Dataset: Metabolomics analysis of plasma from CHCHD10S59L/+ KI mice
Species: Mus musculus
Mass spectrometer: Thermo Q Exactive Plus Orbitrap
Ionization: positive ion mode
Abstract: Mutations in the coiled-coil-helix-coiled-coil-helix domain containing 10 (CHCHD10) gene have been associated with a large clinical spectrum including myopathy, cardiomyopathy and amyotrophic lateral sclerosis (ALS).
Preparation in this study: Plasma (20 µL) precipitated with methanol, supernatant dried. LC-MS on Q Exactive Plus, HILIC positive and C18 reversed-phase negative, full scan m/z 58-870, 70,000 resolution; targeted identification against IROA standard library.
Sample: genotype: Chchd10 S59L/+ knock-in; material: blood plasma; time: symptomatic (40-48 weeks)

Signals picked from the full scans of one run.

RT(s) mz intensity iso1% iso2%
288 426.359 1.2e7 27 2
293 70.066 3.5e6 5 -
293 130.098 7.3e6 6 -
295 424.343 2.5e6 28 -
296 373.205 5.2e6 - -
298 302.197 3.6e7 16 2
300 192.160 2.4e7 10 1
301 400.343 1.2e7 26 -
304 398.328 4.2e6 26 -
305 74.097 8.1e6 5 -
306 88.076 2.3e6 - -
306 158.154 1.2e7 - -
312 162.076 3.1e6 8 -
314 370.296 2.9e6 23 -
317 192.160 9.1e6 - -
318 372.312 4.2e6 21 3
329 267.117 6.2e6 14 5
337 325.249 2.6e6 20 -
349 130.087 8.4e6 - -
355 321.128 4.7e6 18 5
355 118.066 3.2e6 9 -
355 159.092 2.6e6 - -
355 144.081 2.5e6 10 -
355 188.071 6.9e7 12 -
355 205.098 3.7e7 - -
355 146.060 5.5e6 10 -
362 202.180 1.5e7 12 -
362 216.923 2.5e6 - -
365 226.952 1.9e8 4 1
365 90.977 7.6e7 1 -
365 158.964 7.0e7 2 -
365 294.940 8.6e6 5 -
365 172.095 2.7e6 8 -
365 430.915 4.9e7 - -
365 362.927 3.9e7 6 -
365 702.866 1.3e7 13 -
365 804.848 2.9e6 - -
366 498.902 2.8e7 - -
366 566.890 2.3e7 - -
366 634.878 1.9e7 10 4
366 770.854 1.3e7 - -
366 838.842 5.0e6 13 5
366 200.090 3.4e6 9 -
366 431.918 3.2e6 - -
369 216.923 3.9e6 - -
372 267.117 3.4e6 13 -
376 210.051 7.9e6 10 -
377 103.055 2.8e6 9 -
377 120.081 2.3e7 9 -
377 166.087 2.4e7 11 -
380 116.071 2.7e6 - -
380 122.097 3.4e6 - -
381 202.180 2.5e8 12 -
381 102.092 3.6e6 6 -
381 283.112 2.8e6 16 6
381 118.087 2.7e6 - -
387 497.348 3.3e6 29 4
392 475.366 4.1e6 30 -
395 132.102 4.2e7 7 -
395 86.097 2.7e7 6 -
395 176.066 4.7e6 6 -
401 338.245 3.5e6 20 2
402 182.082 5.2e6 9 -
407 544.731 1.0e7 7 -
407 460.769 7.3e6 - -
407 626.695 5.2e6 - -
408 794.619 2.6e6 - -
408 122.925 9.6e7 - -
408 206.886 5.8e7 3 22
408 124.923 1.5e7 1 4
408 290.848 6.1e7 4 29
408 542.732 1.9e7 - -
408 458.771 1.6e7 - -
408 374.810 5.0e6 - -
408 112.896 2.4e6 - -
408 546.729 2.3e6 8 13
409 710.657 3.4e6 12 65
409 628.693 2.9e6 - -
414 834.604 8.6e6 51 16
414 832.589 2.5e6 50 -
415 376.201 3.5e6 20 8
415 338.245 4.0e6 18 2
416 76.076 1.9e7 - -
416 848.560 6.2e6 46 19
416 151.144 4.2e6 - -
417 810.603 4.2e7 51 -
418 150.059 4.2e6 6 5
418 808.584 1.5e7 42 -
419 806.572 7.2e7 50 -
419 844.528 1.0e7 48 -
422 782.572 8.8e7 49 -
422 820.528 1.9e7 49 -
422 812.619 2.3e7 49 24
423 780.557 6.1e6 47 -
425 800.619 4.6e6 49 20
427 826.569 5.0e6 37 -
427 823.545 3.1e6 - -
428 148.097 1.5e7 - -
428 786.602 3.8e8 48 22
428 784.587 1.0e8 49 -
428 125.000 2.8e6 - -
428 824.558 2.3e7 48 -
429 822.542 6.8e6 - -
429 782.572 1.8e7 47 -
430 774.603 6.0e6 44 12
430 343.296 4.2e6 21 -
430 772.588 1.3e7 48 -
430 806.557 3.0e6 47 -
430 116.071 2.6e6 - -
430 808.571 2.5e6 53 11
431 798.543 1.8e7 46 15
431 125.000 2.5e6 - -
432 760.586 3.0e8 42 12
432 184.074 1.2e7 - -
432 125.000 3.6e6 - -
432 98.985 2.4e6 - -
433 758.572 4.9e8 47 -
434 796.527 2.5e7 47 -
434 780.554 3.7e6 50 -
434 756.557 1.1e7 49 -
434 98.985 2.7e6 - -
434 802.596 5.6e6 47 19
434 746.608 5.0e6 46 15
434 746.571 4.3e6 45 -
436 744.556 3.0e6 48 -
437 816.577 2.6e7 46 13
437 732.556 1.3e7 44 -
438 800.582 2.7e7 46 -
439 734.571 2.8e7 46 11
439 814.562 8.3e6 47 -
439 798.567 8.2e6 51 -
439 772.526 2.3e6 45 -
440 776.579 2.7e6 40 12
440 828.541 2.4e6 49 -
443 774.566 1.3e7 40 -
444 788.546 5.5e7 48 12
444 772.551 4.9e7 47 -
444 150.113 2.7e7 6 1
444 826.502 5.4e6 45 17
444 810.503 5.3e6 42 -
444 132.102 2.5e6 6 -
448 378.782 3.1e6 13 -
449 786.531 3.0e6 45 -
450 120.102 1.0e7 6 -
450 102.092 3.3e6 5 -
451 818.593 1.3e7 49 14
452 817.581 2.4e6 - -
453 118.087 2.4e7 6 -
453 72.082 2.3e7 5 -
458 790.562 2.6e7 46 13
458 828.515 3.2e6 46 -
458 567.239 4.9e6 31 6
463 159.077 3.4e6 7 -
471 282.120 2.9e6 11 -
474 704.452 3.0e6 43 -
478 678.473 1.9e7 37 8
478 690.473 2.4e6 40 -
478 680.452 2.8e6 35 10
480 676.457 6.5e6 38 -
482 232.155 7.1e6 12 -
485 105.105 2.5e6 8 -
485 104.108 6.2e8 6 -
485 60.082 3.1e6 - -
487 104.097 4.1e6 - -
488 694.468 4.9e6 44 10
489 662.441 5.2e6 38 -
489 672.424 2.2e6 37 -
489 650.441 4.0e7 36 8
489 664.457 7.4e6 40 10
489 688.397 2.9e6 36 13
497 636.389 2.8e6 33 8
498 706.468 2.7e6 41 10
500 666.436 1.1e7 36 8
500 811.672 4.6e6 54 -
500 813.687 7.7e6 52 15
502 662.429 3.8e6 39 -
502 646.410 2.6e6 36 -
502 636.425 1.4e7 36 8
508 652.420 3.1e6 34 7
509 660.426 2.8e6 36 -
509 150.113 7.1e6 7 1
510 146.082 5.3e6 - -
510 160.134 1.5e8 9 -
511 648.425 2.8e6 39 -
511 120.066 4.3e6 - -
511 632.394 2.9e6 35 -
513 623.418 3.8e6 38 9
514 137.071 2.7e7 8 -
516 676.421 4.4e6 37 -
518 622.410 3.1e6 - -
518 646.410 3.1e6 39 -
519 589.434 4.7e6 35 7
522 130.087 1.2e7 6 -
523 525.191 2.7e6 30 -
523 678.436 2.2e6 39 23
524 218.139 9.7e6 10 -
524 620.394 3.3e6 - -
528 703.577 3.0e7 44 10
528 638.404 7.5e6 33 8
529 701.561 7.6e6 44 -
531 622.410 2.0e7 34 7
531 689.562 2.8e6 46 11
532 90.056 5.8e6 4 -
532 606.378 7.5e6 32 -
533 636.389 2.5e6 34 -
535 70.066 1.6e7 5 -
536 116.071 8.0e7 6 -
536 620.394 4.8e6 33 -
536 650.405 4.0e6 34 8
538 104.108 2.3e6 - -
540 610.373 1.1e7 31 6
541 608.394 4.3e6 - -
543 638.441 3.5e6 32 8
544 594.378 2.8e7 33 6
544 624.389 4.6e6 37 -
548 575.418 3.8e6 33 7
553 118.087 4.6e7 6 -
553 72.082 5.5e6 - -
555 596.357 1.4e7 31 6
555 580.362 1.1e7 30 6
556 568.341 4.2e6 32 6
558 148.061 3.2e6 6 -
560 544.341 9.1e6 29 -
561 184.074 3.6e6 6 -
562 524.372 1.2e8 29 5
562 546.355 4.6e6 29 5
562 562.328 3.1e6 32 -
565 522.357 5.1e7 29 -
565 90.056 7.4e6 3 -
567 638.276 3.1e6 35 10
568 146.118 1.2e7 7 1
568 552.403 6.1e6 30 7
569 510.357 3.1e6 - -
569 204.123 5.7e8 10 1
570 85.029 4.7e6 - -
570 145.050 3.3e6 8 -
572 520.341 6.6e7 28 5
572 497.160 2.9e6 26 -
572 430.127 1.0e7 21 29
573 550.388 1.2e7 32 7
573 538.388 8.9e6 - -
574 534.297 4.0e6 33 -
574 539.391 2.9e6 - -
574 518.323 2.9e6 31 -
575 568.341 4.2e7 34 6
575 496.341 2.5e8 27 5
575 184.073 8.8e6 5 -
576 627.411 6.1e6 35 8
577 132.077 1.3e8 5 -
577 263.147 2.4e6 10 -
578 90.056 3.0e6 - -
578 548.373 3.5e6 26 -
579 655.442 1.6e7 35 8
579 544.340 5.9e7 30 -
580 524.372 6.1e8 29 5
580 535.357 3.1e6 65 -
580 562.328 4.4e6 28 -
581 546.356 1.7e7 29 7
581 494.325 6.3e6 26 -
581 104.108 6.7e6 6 -
582 104.071 4.7e6 - -
582 151.036 6.6e6 6 2
583 560.313 4.4e6 28 8
583 533.341 3.1e6 85 -
584 522.356 3.7e8 29 -
585 542.325 4.5e6 31 -
586 510.357 2.9e7 29 5
587 132.077 2.6e6 - -
588 84.045 4.2e6 5 -
588 130.050 2.6e7 5 1
588 104.107 2.6e6 - -
589 147.077 4.8e7 6 1
589 558.297 5.7e6 30 7
590 520.340 3.8e8 28 5
590 508.341 3.5e6 33 -
590 519.326 2.7e6 37 -
593 507.325 3.1e6 - -
593 496.340 1.2e9 27 5
593 184.074 6.2e6 8 -
593 104.107 5.9e6 8 -
593 150.113 5.3e6 - -
593 130.087 5.1e6 - -
593 478.329 4.1e6 28 -
593 754.993 2.3e6 92 -
594 534.297 5.0e6 - -
594 518.324 5.6e6 - -
595 130.050 2.3e6 - -
596 497.160 3.5e6 27 5
597 510.393 2.7e6 27 6
598 494.325 5.0e7 26 -
599 482.325 1.0e7 25 4
601 508.377 4.7e6 29 5
605 534.320 2.7e6 32 -
607 468.310 9.3e6 24 4
608 162.113 3.2e8 8 1
608 58.066 2.4e6 - -
609 116.071 2.9e6 - -
610 158.118 6.9e7 9 -
610 482.362 7.0e6 32 5
610 538.352 4.2e6 28 6
610 279.192 4.0e6 13 -
610 156.042 2.5e6 - -
610 140.068 2.3e6 - -
610 118.087 6.0e8 6 -
610 138.055 4.3e7 8 -
611 235.166 9.5e6 12 -
611 119.084 2.6e6 8 -
613 550.315 7.0e6 32 6
617 512.336 2.5e6 26 -
618 536.336 1.4e7 30 4
618 248.150 5.6e6 14 1
619 534.320 2.9e7 29 -
619 267.664 2.7e6 32 -
622 144.102 1.9e8 8 -
627 132.102 3.1e6 7 -
627 550.315 5.8e7 28 5
627 538.352 3.0e6 29 5
628 510.320 3.1e6 28 4
631 161.092 5.9e6 7 1
634 590.310 2.4e6 29 -
634 550.315 1.2e7 29 -
640 173.092 2.9e7 8 -
641 145.098 7.5e6 7 -
641 175.108 5.7e6 - -
646 176.103 7.3e6 6 -
646 159.077 6.6e6 7 1
647 552.331 1.8e7 30 5
661 276.102 2.1e7 10 1
661 217.082 1.0e8 9 1
661 189.087 2.6e7 7 1
661 171.077 2.8e6 9 4
661 143.082 2.3e6 7 -
661 102.056 2.2e6 4 -
662 562.086 2.7e6 26 -
662 166.054 4.8e6 - -
663 182.986 2.3e6 - -
664 346.010 4.1e7 13 -
664 302.020 5.2e6 11 -
664 344.015 2.6e6 - -
664 566.311 2.2e6 29 -
688 293.099 2.3e7 11 2
711 412.211 3.0e6 20 3
716 424.211 2.7e6 19 4
720 413.214 3.8e6 - -
721 412.211 2.0e7 - -
721 476.797 9.7e6 59 -
727 475.790 2.6e6 62 -
735 462.782 2.2e7 52 -
747 398.195 4.0e6 16 3
758 448.766 2.5e6 49 -
758 427.743 2.3e6 15 -
761 265.113 2.2e6 12 5
770 427.742 3.0e6 - -
774 434.750 3.0e6 54 -
811 156.077 7.1e6 7 -
812 110.072 3.0e6 6 -
814 175.119 1.6e7 7 -
818 349.019 7.7e6 11 39
835 356.148 2.4e6 - -
851 109.077 4.0e6 6 -
851 126.103 6.6e6 6 -
856 291.013 4.1e6 8 36
877 147.113 8.1e6 0 -
923 187.072 3.2e6 7 -
928 177.087 5.3e6 - -
952 147.113 2.5e6 9 -
978 494.813 4.2e6 14 3
978 490.819 2.8e6 23 33
978 471.797 2.6e6 12 3
978 470.813 2.3e6 13 -
978 303.885 6.0e6 6 -
978 104.108 3.9e6 5 -
978 139.988 2.9e6 5 39
978 184.986 2.3e6 4 38
985 258.111 6.9e7 9 1
985 104.108 3.0e6 5 -
989 198.124 3.4e6 10 -
1002 343.666 5.4e6 36 -
1053 104.108 4.2e6 5 -
1053 490.819 3.7e6 21 22
1053 494.813 3.2e6 13 -
1053 184.986 3.1e6 5 34
1053 139.988 2.4e6 5 43
1053 470.813 2.3e6 12 -
1053 303.885 4.3e6 7 1
1073 189.160 6.6e6 9 -
1081 177.087 3.7e6 7 -
1082 346.010 3.1e6 - -
1087 293.099 9.1e6 11 2
1087 235.093 4.8e6 9 -
